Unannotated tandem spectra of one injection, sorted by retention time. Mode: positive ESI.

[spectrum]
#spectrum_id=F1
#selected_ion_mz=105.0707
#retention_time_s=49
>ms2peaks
78.463 (223)
105.071 (999)

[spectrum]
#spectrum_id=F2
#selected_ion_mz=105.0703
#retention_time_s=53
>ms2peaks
104.058 (104)
105.071 (999)
105.095 (80)
105.117 (76)

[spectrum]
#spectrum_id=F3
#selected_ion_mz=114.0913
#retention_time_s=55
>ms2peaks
86.400 (188)
114.093 (999)

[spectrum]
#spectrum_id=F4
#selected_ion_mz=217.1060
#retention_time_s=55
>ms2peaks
85.047 (168)
89.058 (201)
124.074 (87)
162.986 (141)
181.089 (188)
183.145 (221)
191.055 (194)
200.108 (141)
201.079 (221)
201.152 (168)
217.104 (999)

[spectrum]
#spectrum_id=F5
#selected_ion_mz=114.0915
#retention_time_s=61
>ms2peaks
102.512 (254)
114.092 (999)

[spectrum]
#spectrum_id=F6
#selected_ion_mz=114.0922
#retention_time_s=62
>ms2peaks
97.065 (219)
114.092 (999)

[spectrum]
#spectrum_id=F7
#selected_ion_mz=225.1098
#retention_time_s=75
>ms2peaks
76.037 (250)
85.030 (200)
109.099 (243)
123.083 (185)
135.073 (221)
137.061 (157)
138.064 (250)
144.011 (157)
162.021 (257)
165.057 (207)
167.088 (178)
168.113 (178)
169.121 (264)
179.108 (214)
183.107 (171)
196.092 (164)
206.057 (200)
206.082 (478)
207.030 (178)
207.058 (157)
209.163 (235)
225.109 (999)

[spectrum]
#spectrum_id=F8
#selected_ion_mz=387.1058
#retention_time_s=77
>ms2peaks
111.080 (186)
146.062 (180)
170.057 (158)
184.103 (126)
188.035 (126)
188.073 (999)
189.079 (153)
205.047 (344)
205.098 (480)
206.039 (158)
207.075 (164)
213.114 (142)
225.105 (158)
257.107 (158)
308.869 (136)
321.204 (175)
341.020 (131)
354.208 (153)
356.216 (147)
367.077 (131)
369.206 (147)
372.198 (197)

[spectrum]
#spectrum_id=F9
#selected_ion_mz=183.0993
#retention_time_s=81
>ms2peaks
91.050 (89)
91.078 (92)
107.049 (73)
109.070 (55)
113.063 (92)
113.961 (73)
119.051 (81)
120.054 (100)
121.100 (87)
123.037 (71)
123.067 (68)
125.060 (81)
137.060 (310)
138.066 (76)
139.081 (97)
141.959 (87)
160.042 (89)
165.032 (76)
165.057 (186)
165.092 (55)
166.983 (55)
183.099 (999)

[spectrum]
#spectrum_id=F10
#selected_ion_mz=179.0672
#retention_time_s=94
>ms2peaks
135.038 (999)
139.024 (938)
141.958 (484)
159.968 (575)
169.061 (908)

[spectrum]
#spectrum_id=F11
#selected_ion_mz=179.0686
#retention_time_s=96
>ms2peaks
137.078 (537)
141.961 (500)
143.104 (629)
144.815 (500)
151.098 (574)
179.070 (999)

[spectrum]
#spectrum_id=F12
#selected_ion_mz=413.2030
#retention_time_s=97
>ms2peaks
110.072 (926)
141.103 (260)
156.039 (195)
156.075 (219)
176.083 (268)
183.104 (235)
211.107 (325)
215.017 (179)
220.116 (211)
225.039 (146)
239.092 (349)
251.120 (179)
266.123 (203)
267.127 (211)
303.114 (235)
365.164 (171)
377.185 (154)
394.201 (162)
395.154 (179)
395.188 (349)
397.199 (179)
413.208 (999)

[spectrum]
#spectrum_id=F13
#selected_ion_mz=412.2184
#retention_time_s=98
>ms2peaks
93.054 (217)
110.073 (246)
156.077 (232)
179.034 (239)
179.098 (261)
181.008 (239)
182.082 (188)
222.026 (232)
229.120 (203)
255.122 (224)
257.152 (188)
264.112 (239)
277.101 (224)
283.016 (195)
300.183 (203)
349.179 (224)
358.041 (210)
394.196 (268)
395.188 (999)
396.200 (188)
410.114 (203)
412.216 (999)

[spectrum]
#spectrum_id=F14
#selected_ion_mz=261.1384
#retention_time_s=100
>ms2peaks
114.093 (868)
132.103 (999)
160.090 (500)
185.087 (782)
188.085 (521)
189.127 (456)
195.058 (586)
198.046 (412)
199.137 (738)
203.091 (347)
207.138 (586)
215.056 (521)
218.135 (412)
226.113 (412)
227.167 (477)
235.094 (369)
243.137 (717)

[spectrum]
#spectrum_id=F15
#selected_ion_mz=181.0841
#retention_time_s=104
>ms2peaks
91.056 (309)
93.072 (270)
123.084 (222)
131.973 (468)
135.045 (222)
159.967 (190)
165.077 (230)
177.975 (182)
181.088 (999)

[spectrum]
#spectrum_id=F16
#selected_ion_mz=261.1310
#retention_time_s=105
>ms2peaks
86.091 (134)
129.070 (74)
138.056 (95)
143.107 (91)
145.103 (99)
173.086 (78)
188.063 (95)
190.134 (95)
197.097 (95)
197.141 (91)
206.154 (112)
208.111 (95)
209.118 (156)
225.042 (99)
227.111 (112)
242.141 (108)
243.081 (78)
243.970 (74)
244.119 (117)
255.020 (95)
259.280 (65)
261.131 (999)

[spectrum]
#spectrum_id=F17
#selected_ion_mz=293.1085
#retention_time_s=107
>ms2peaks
96.083 (293)
102.071 (293)
122.084 (620)
136.073 (448)
152.975 (293)
154.088 (413)
160.062 (999)
161.062 (500)
161.105 (534)
167.089 (396)
181.081 (379)
182.086 (861)
183.005 (344)
183.096 (482)
189.130 (258)
230.092 (465)
247.104 (465)
250.937 (551)
256.154 (413)
257.066 (258)
257.197 (396)
282.849 (344)

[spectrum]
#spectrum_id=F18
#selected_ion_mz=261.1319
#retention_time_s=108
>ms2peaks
115.080 (46)
116.114 (94)
127.107 (43)
132.083 (82)
173.081 (55)
188.088 (66)
207.133 (57)
208.143 (39)
235.118 (36)
236.130 (43)
242.021 (46)
244.154 (82)
245.054 (73)
261.132 (999)

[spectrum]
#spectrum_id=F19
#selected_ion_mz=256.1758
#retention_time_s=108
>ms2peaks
89.058 (190)
109.066 (223)
163.072 (231)
167.117 (190)
175.112 (173)
177.118 (272)
195.064 (124)
195.127 (528)
209.144 (132)
211.095 (206)
221.077 (173)
221.151 (264)
239.092 (239)
239.146 (999)
240.147 (190)
256.176 (198)

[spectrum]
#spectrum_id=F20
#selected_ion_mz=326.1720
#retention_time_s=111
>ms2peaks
88.043 (148)
102.093 (105)
123.076 (131)
130.052 (148)
137.027 (135)
156.074 (114)
169.111 (110)
181.049 (122)
182.953 (114)
183.103 (160)
208.159 (219)
212.066 (114)
213.126 (126)
218.992 (118)
248.180 (105)
253.071 (105)
264.172 (114)
271.169 (135)
280.162 (282)
282.184 (156)
291.199 (105)
326.172 (999)

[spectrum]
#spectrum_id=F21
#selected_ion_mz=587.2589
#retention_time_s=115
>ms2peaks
199.050 (266)
200.125 (191)
221.047 (183)
228.096 (158)
292.096 (216)
297.142 (175)
309.176 (166)
311.168 (166)
312.157 (208)
312.196 (333)
312.871 (158)
313.023 (183)
313.116 (999)
314.087 (341)
314.116 (333)
315.087 (308)
315.120 (275)
329.093 (250)
329.122 (175)
331.116 (250)
395.197 (191)
587.264 (316)

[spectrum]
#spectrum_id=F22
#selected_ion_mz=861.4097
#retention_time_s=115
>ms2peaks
175.120 (155)
183.042 (126)
201.058 (184)
225.060 (196)
243.067 (126)
268.098 (188)
269.084 (236)
275.162 (122)
313.117 (400)
329.111 (216)
356.069 (139)
371.129 (126)
373.101 (236)
415.119 (273)
416.170 (155)
461.172 (122)
501.187 (322)
502.183 (126)
586.254 (118)
587.259 (999)
588.263 (526)
589.260 (159)

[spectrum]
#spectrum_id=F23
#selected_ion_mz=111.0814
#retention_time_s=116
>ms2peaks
110.072 (169)
111.081 (999)

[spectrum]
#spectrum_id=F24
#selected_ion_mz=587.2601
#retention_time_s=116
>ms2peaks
102.097 (159)
202.045 (210)
236.121 (140)
245.035 (115)
268.104 (159)
271.165 (159)
295.143 (64)
311.172 (165)
312.195 (159)
313.113 (999)
314.137 (153)
314.366 (255)
315.105 (121)
317.116 (64)
349.270 (38)
373.092 (146)
409.138 (140)
501.187 (178)
531.457 (38)

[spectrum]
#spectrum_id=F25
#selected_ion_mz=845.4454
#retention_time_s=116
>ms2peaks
147.076 (38)
169.055 (29)
252.114 (28)
257.150 (205)
258.151 (30)
259.154 (30)
275.160 (228)
276.161 (116)
279.130 (29)
297.143 (999)
298.145 (123)
299.148 (32)
329.114 (29)
373.104 (45)
415.116 (55)
501.191 (56)
571.294 (128)
572.297 (50)
573.271 (30)
587.260 (242)
588.263 (91)
589.265 (38)

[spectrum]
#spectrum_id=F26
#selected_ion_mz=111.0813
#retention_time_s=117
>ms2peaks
110.098 (301)
111.080 (999)
111.355 (60)

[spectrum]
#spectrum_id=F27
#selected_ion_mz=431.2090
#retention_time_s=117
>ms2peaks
111.081 (198)
130.052 (149)
147.076 (153)
156.149 (158)
172.050 (162)
183.049 (203)
184.057 (171)
185.023 (270)
201.052 (211)
219.067 (266)
221.085 (166)
229.036 (144)
239.143 (211)
245.046 (180)
257.150 (999)
258.154 (274)
269.090 (144)
275.164 (472)
287.132 (149)
289.110 (171)
312.082 (175)
415.125 (203)

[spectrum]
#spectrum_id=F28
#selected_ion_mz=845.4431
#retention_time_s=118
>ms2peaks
111.081 (46)
130.049 (25)
183.046 (46)
257.150 (192)
275.161 (342)
276.164 (84)
279.132 (70)
280.148 (24)
297.143 (999)
298.146 (180)
299.146 (53)
329.113 (37)
371.132 (24)
415.096 (37)
415.120 (33)
431.711 (32)
459.174 (57)
501.186 (81)
571.292 (145)
572.301 (61)
587.262 (327)
588.267 (101)

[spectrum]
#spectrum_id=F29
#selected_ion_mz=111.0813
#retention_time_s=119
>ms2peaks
106.048 (110)
111.081 (999)

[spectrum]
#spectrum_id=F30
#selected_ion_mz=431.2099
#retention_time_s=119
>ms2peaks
101.073 (204)
102.053 (204)
123.083 (223)
183.044 (361)
201.052 (289)
209.029 (223)
211.145 (217)
219.067 (309)
240.129 (421)
243.067 (237)
257.151 (946)
258.154 (460)
259.158 (243)
268.103 (210)
270.115 (210)
275.124 (322)
275.162 (999)
287.111 (250)
295.106 (204)
329.108 (342)
373.107 (263)
413.246 (243)

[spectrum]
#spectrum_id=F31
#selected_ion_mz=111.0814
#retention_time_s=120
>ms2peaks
108.018 (215)
111.080 (999)

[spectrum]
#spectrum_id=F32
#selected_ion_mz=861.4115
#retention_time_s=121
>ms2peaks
203.074 (126)
258.151 (126)
268.099 (249)
271.097 (165)
275.158 (333)
286.113 (122)
288.141 (122)
313.118 (329)
329.110 (214)
337.140 (145)
372.081 (134)
372.116 (134)
372.142 (122)
415.109 (153)
415.136 (130)
450.685 (145)
501.188 (268)
502.184 (134)
587.181 (157)
587.261 (999)
588.263 (321)
589.256 (138)

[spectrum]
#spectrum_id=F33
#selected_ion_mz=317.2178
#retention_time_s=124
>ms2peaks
95.083 (101)
116.074 (97)
130.086 (133)
137.062 (151)
144.122 (119)
155.071 (108)
158.119 (133)
172.107 (205)
173.128 (111)
199.102 (126)
200.106 (162)
213.042 (108)
215.115 (155)
240.160 (147)
251.083 (111)
263.137 (119)
272.240 (101)
282.183 (144)
283.127 (119)
291.091 (101)
298.132 (108)
317.221 (999)

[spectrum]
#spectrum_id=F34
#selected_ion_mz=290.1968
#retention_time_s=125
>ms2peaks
85.029 (55)
97.067 (13)
123.045 (74)
139.039 (143)
144.103 (13)
145.051 (87)
147.046 (29)
147.078 (13)
151.041 (22)
152.028 (13)
161.060 (20)
162.031 (13)
165.056 (71)
169.047 (25)
179.069 (17)
207.065 (28)
220.068 (14)
249.081 (13)
271.164 (18)
272.176 (19)
276.087 (42)
290.196 (999)

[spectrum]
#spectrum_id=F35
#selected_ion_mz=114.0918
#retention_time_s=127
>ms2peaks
113.063 (97)
113.089 (65)
114.032 (111)
114.070 (65)
114.091 (999)

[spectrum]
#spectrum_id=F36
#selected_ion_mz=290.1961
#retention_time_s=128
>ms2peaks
85.027 (127)
85.106 (91)
97.067 (94)
132.097 (91)
144.045 (98)
145.057 (117)
147.043 (91)
153.034 (85)
175.004 (75)
177.088 (94)
203.105 (85)
204.131 (81)
210.127 (101)
217.068 (114)
226.151 (94)
238.151 (91)
241.095 (124)
244.144 (85)
257.174 (75)
271.129 (85)
275.105 (72)
290.197 (999)

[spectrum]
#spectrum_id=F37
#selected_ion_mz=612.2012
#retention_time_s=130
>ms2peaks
110.076 (235)
112.091 (171)
160.007 (182)
199.071 (267)
212.033 (187)
235.026 (219)
257.151 (203)
265.035 (198)
273.067 (182)
289.067 (224)
297.146 (305)
299.125 (176)
315.154 (198)
321.196 (176)
336.138 (187)
344.178 (182)
355.071 (176)
409.078 (192)
450.110 (192)
594.190 (529)
610.516 (224)
612.199 (999)

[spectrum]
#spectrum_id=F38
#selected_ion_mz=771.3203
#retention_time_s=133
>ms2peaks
138.066 (45)
162.023 (220)
167.071 (45)
179.050 (393)
180.051 (86)
293.091 (54)
293.153 (999)
294.105 (43)
294.156 (180)
295.151 (59)
313.111 (59)
388.163 (48)
407.184 (48)
419.210 (74)
488.263 (46)
501.103 (56)
501.157 (54)
603.669 (50)
603.879 (51)
606.804 (48)
767.304 (58)
768.534 (69)

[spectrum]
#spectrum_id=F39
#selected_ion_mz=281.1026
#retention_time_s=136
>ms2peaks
111.067 (414)
116.063 (487)
127.043 (451)
127.074 (390)
139.956 (390)
169.046 (731)
175.049 (414)
179.071 (451)
181.083 (572)
182.816 (500)
185.082 (718)
186.087 (500)
187.016 (438)
208.045 (426)
208.075 (365)
220.160 (414)
221.060 (402)
221.084 (828)
246.084 (365)
263.096 (999)
265.097 (402)
268.066 (402)

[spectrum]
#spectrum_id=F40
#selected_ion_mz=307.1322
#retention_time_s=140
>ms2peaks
99.047 (67)
111.065 (67)
111.081 (102)
116.014 (91)
117.023 (70)
131.067 (67)
144.005 (190)
162.023 (904)
162.060 (72)
163.026 (142)
173.162 (93)
179.049 (732)
180.052 (114)
184.119 (81)
204.113 (67)
214.091 (186)
290.113 (67)
291.032 (67)
291.141 (70)
291.256 (107)
295.127 (77)
307.130 (999)

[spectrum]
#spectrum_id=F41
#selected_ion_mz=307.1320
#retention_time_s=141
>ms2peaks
85.043 (290)
98.978 (273)
116.015 (307)
123.054 (350)
130.066 (248)
145.103 (273)
159.064 (230)
162.020 (452)
163.040 (222)
178.094 (222)
179.048 (734)
211.104 (333)
217.104 (248)
253.144 (290)
264.115 (299)
271.117 (282)
287.118 (222)
289.111 (222)
290.204 (248)
291.158 (239)
305.114 (470)
307.132 (999)

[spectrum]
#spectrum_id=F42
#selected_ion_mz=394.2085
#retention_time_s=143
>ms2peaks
111.088 (168)
130.052 (173)
156.077 (999)
157.081 (126)
167.079 (145)
182.087 (135)
195.114 (140)
196.111 (149)
210.159 (159)
211.095 (121)
218.082 (149)
218.144 (149)
219.042 (135)
220.119 (145)
227.095 (121)
239.141 (247)
245.188 (126)
333.043 (177)
348.192 (121)
377.223 (145)
379.287 (196)
394.210 (565)

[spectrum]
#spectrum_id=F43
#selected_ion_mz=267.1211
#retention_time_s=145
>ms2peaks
119.051 (168)
136.079 (357)
141.082 (226)
155.107 (182)
162.021 (160)
163.044 (168)
177.030 (168)
179.156 (262)
182.078 (233)
183.091 (211)
188.107 (226)
191.104 (182)
202.079 (168)
210.118 (211)
222.109 (262)
222.132 (284)
222.997 (190)
223.119 (219)
236.096 (292)
249.145 (175)
265.113 (175)
267.123 (999)

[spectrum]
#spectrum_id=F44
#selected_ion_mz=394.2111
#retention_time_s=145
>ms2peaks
101.061 (216)
156.076 (224)
157.083 (246)
167.073 (194)
177.107 (209)
178.049 (268)
182.100 (268)
201.121 (216)
207.064 (224)
207.096 (373)
209.079 (999)
238.123 (201)
264.134 (440)
299.156 (231)
300.105 (253)
329.100 (239)
357.205 (268)
363.719 (224)
374.108 (231)
376.179 (209)
379.128 (224)
394.210 (239)

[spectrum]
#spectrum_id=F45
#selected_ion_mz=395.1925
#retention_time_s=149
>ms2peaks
111.084 (146)
121.069 (166)
123.047 (146)
155.068 (156)
155.108 (146)
156.078 (224)
161.069 (187)
177.014 (161)
177.033 (224)
195.056 (161)
223.091 (229)
244.073 (187)
247.050 (281)
257.082 (156)
267.113 (297)
291.056 (172)
312.129 (213)
314.335 (151)
340.197 (166)
393.163 (177)
393.209 (999)
395.189 (343)

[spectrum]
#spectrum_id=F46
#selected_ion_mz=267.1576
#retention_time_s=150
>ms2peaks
99.043 (223)
133.067 (201)
150.969 (201)
153.090 (237)
156.076 (251)
162.023 (194)
165.992 (201)
181.083 (201)
187.096 (208)
191.104 (223)
204.080 (208)
207.104 (266)
214.092 (251)
215.131 (323)
222.127 (208)
231.091 (251)
231.141 (223)
238.062 (208)
249.045 (280)
249.111 (453)
251.122 (237)
267.156 (999)

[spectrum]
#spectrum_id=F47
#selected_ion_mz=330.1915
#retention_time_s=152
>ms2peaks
105.072 (145)
135.080 (136)
145.115 (131)
149.062 (272)
149.096 (153)
151.076 (140)
159.074 (131)
160.093 (140)
171.153 (197)
177.057 (131)
178.981 (136)
186.075 (193)
215.113 (180)
227.093 (171)
229.123 (149)
231.081 (131)
255.119 (136)
258.133 (136)
260.082 (197)
277.177 (140)
283.174 (145)
330.193 (999)

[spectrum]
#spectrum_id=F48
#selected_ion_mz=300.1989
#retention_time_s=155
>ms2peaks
102.096 (272)
123.119 (289)
137.094 (272)
149.063 (552)
159.063 (263)
171.113 (263)
173.092 (298)
185.100 (298)
191.108 (324)
193.141 (263)
197.097 (263)
203.069 (403)
203.139 (315)
204.112 (298)
216.123 (999)
245.091 (272)
246.127 (289)
254.119 (350)
267.125 (412)
281.062 (342)
281.143 (289)
300.198 (771)

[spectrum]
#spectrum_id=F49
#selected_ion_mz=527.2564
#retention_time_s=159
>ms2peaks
102.055 (199)
163.083 (194)
243.131 (178)
262.108 (152)
265.143 (199)
272.117 (152)
279.132 (999)
280.133 (157)
281.109 (167)
281.140 (173)
284.139 (204)
300.084 (167)
307.131 (220)
311.148 (251)
367.153 (235)
371.136 (230)
402.167 (209)
412.222 (194)
433.146 (194)
440.685 (209)
466.172 (157)
494.681 (178)

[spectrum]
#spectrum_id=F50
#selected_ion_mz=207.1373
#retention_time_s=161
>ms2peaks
81.069 (755)
98.992 (317)
120.079 (487)
121.065 (658)
122.020 (341)
125.097 (390)
137.059 (658)
141.951 (366)
143.111 (658)
147.041 (755)
149.096 (366)
163.075 (536)
163.115 (707)
165.133 (682)
171.102 (975)
172.999 (731)
189.108 (536)
191.146 (414)
196.092 (999)
207.134 (658)

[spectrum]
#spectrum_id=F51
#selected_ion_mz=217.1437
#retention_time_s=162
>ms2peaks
97.105 (191)
101.061 (79)
106.038 (196)
128.059 (112)
128.946 (107)
128.984 (107)
143.105 (103)
144.107 (140)
153.090 (163)
159.069 (126)
163.042 (135)
171.129 (112)
173.078 (121)
181.126 (135)
183.107 (140)
187.242 (75)
191.104 (61)
199.104 (131)
200.111 (117)
201.101 (145)
204.955 (107)
217.147 (999)

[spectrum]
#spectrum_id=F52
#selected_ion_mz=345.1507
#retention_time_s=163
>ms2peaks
111.084 (208)
113.064 (179)
116.069 (191)
137.097 (208)
169.132 (185)
173.131 (185)
183.080 (243)
202.111 (191)
211.079 (739)
212.092 (237)
216.102 (202)
217.100 (358)
225.092 (283)
229.166 (196)
239.137 (514)
249.093 (254)
259.080 (214)
291.106 (347)
309.118 (387)
327.095 (208)
343.201 (277)
345.152 (999)

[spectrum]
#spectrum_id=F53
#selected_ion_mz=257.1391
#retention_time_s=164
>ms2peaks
83.057 (305)
93.079 (175)
101.063 (221)
111.084 (999)
112.086 (244)
129.068 (480)
130.066 (381)
169.054 (221)
184.132 (206)
194.117 (229)
196.167 (229)
197.100 (206)
209.115 (168)
217.069 (183)
223.131 (389)
233.047 (267)
233.208 (175)
238.148 (183)
239.093 (320)
239.136 (236)
240.144 (206)
240.169 (214)

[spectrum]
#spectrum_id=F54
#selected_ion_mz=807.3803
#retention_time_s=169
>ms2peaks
245.085 (28)
251.108 (163)
257.149 (63)
269.117 (133)
287.129 (107)
288.133 (28)
314.064 (40)
319.133 (34)
337.145 (103)
338.151 (33)
354.174 (71)
379.191 (74)
423.154 (44)
441.171 (31)
445.252 (31)
446.234 (52)
447.233 (46)
463.258 (56)
507.247 (95)
551.240 (999)
552.242 (157)
553.245 (70)

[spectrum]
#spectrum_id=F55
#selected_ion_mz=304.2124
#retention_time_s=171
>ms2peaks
85.003 (153)
85.029 (168)
87.059 (198)
97.015 (163)
97.066 (188)
125.095 (129)
144.069 (139)
166.110 (129)
167.066 (143)
183.088 (139)
207.067 (143)
221.054 (129)
227.132 (134)
228.137 (198)
233.138 (153)
238.197 (134)
244.101 (143)
249.189 (178)
284.190 (183)
286.201 (143)
302.196 (277)
304.210 (999)

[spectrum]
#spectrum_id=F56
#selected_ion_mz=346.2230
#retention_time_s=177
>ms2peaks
86.064 (106)
105.072 (106)
159.116 (96)
164.078 (96)
167.105 (103)
172.131 (116)
177.088 (93)
179.127 (103)
183.095 (93)
214.138 (96)
219.106 (99)
228.018 (93)
232.119 (132)
237.092 (99)
237.147 (106)
240.122 (109)
244.160 (93)
255.064 (112)
269.138 (185)
311.186 (228)
337.092 (96)
346.221 (999)

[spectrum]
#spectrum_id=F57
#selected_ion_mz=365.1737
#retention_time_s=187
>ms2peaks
99.045 (284)
101.063 (321)
109.099 (293)
116.019 (302)
145.009 (275)
151.108 (275)
162.025 (385)
169.117 (513)
177.033 (816)
178.076 (367)
185.153 (568)
247.097 (284)
272.108 (302)
273.117 (376)
310.203 (486)
330.137 (752)
331.146 (412)
346.160 (275)
347.160 (999)
348.163 (449)
363.193 (633)
363.294 (293)

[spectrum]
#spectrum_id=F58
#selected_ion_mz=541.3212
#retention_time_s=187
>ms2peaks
112.089 (220)
130.072 (184)
163.076 (309)
181.054 (196)
232.123 (184)
245.076 (190)
256.102 (327)
257.101 (220)
271.134 (202)
271.166 (999)
272.152 (226)
283.060 (190)
285.124 (268)
293.147 (315)
313.143 (297)
316.124 (256)
331.163 (184)
343.164 (184)
345.170 (184)
355.218 (232)
368.150 (232)
376.187 (196)

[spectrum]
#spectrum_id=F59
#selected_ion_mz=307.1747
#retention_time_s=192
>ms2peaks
113.060 (999)
114.064 (146)
117.093 (46)
121.041 (71)
121.102 (47)
123.083 (49)
127.040 (50)
173.133 (41)
177.110 (53)
195.067 (49)
208.085 (41)
248.150 (44)
263.139 (41)
269.185 (52)
271.171 (49)
271.190 (44)
286.137 (40)
289.146 (40)
291.135 (225)
292.114 (47)
294.129 (56)
305.153 (40)

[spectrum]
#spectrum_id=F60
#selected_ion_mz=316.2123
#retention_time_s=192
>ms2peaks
85.028 (76)
99.083 (122)
107.050 (71)
124.121 (43)
129.068 (101)
130.051 (39)
144.011 (44)
144.097 (44)
155.073 (39)
155.115 (41)
167.110 (41)
173.113 (48)
176.119 (95)
180.055 (46)
181.089 (46)
186.153 (39)
197.117 (44)
200.059 (46)
203.049 (49)
220.116 (94)
310.116 (61)
316.212 (999)

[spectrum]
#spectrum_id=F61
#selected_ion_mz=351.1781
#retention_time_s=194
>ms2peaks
112.091 (117)
135.082 (104)
189.094 (108)
202.130 (100)
207.127 (125)
223.133 (233)
231.138 (121)
240.165 (100)
247.153 (129)
248.065 (121)
253.159 (142)
265.074 (117)
265.152 (158)
267.081 (162)
289.153 (158)
294.149 (104)
324.080 (137)
333.177 (108)
335.194 (117)
340.663 (154)
349.151 (225)
351.177 (999)

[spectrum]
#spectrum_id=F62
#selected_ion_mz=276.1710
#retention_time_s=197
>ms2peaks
82.096 (192)
97.065 (280)
118.029 (192)
121.091 (224)
138.134 (200)
146.047 (200)
150.050 (240)
150.104 (232)
179.100 (240)
185.136 (216)
188.142 (192)
191.093 (200)
195.106 (264)
227.129 (224)
232.155 (256)
232.179 (879)
239.061 (192)
247.172 (288)
260.130 (256)
261.120 (200)
268.163 (200)
276.174 (999)

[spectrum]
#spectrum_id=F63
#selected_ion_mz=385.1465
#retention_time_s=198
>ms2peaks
95.096 (64)
127.042 (74)
127.107 (58)
131.049 (60)
153.056 (66)
162.064 (64)
169.070 (70)
173.076 (68)
176.123 (78)
181.121 (74)
197.117 (68)
244.173 (68)
259.088 (66)
277.210 (62)
281.003 (58)
283.160 (56)
304.159 (68)
307.209 (56)
342.147 (60)
345.237 (64)
383.174 (101)
385.149 (999)

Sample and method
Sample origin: Homo sapiens
Acquired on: maXis
Method: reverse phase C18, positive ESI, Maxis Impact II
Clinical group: healthy
Material: skin swab, armpit
Time: Week 10
Title: Lululemon clothes study
Accession: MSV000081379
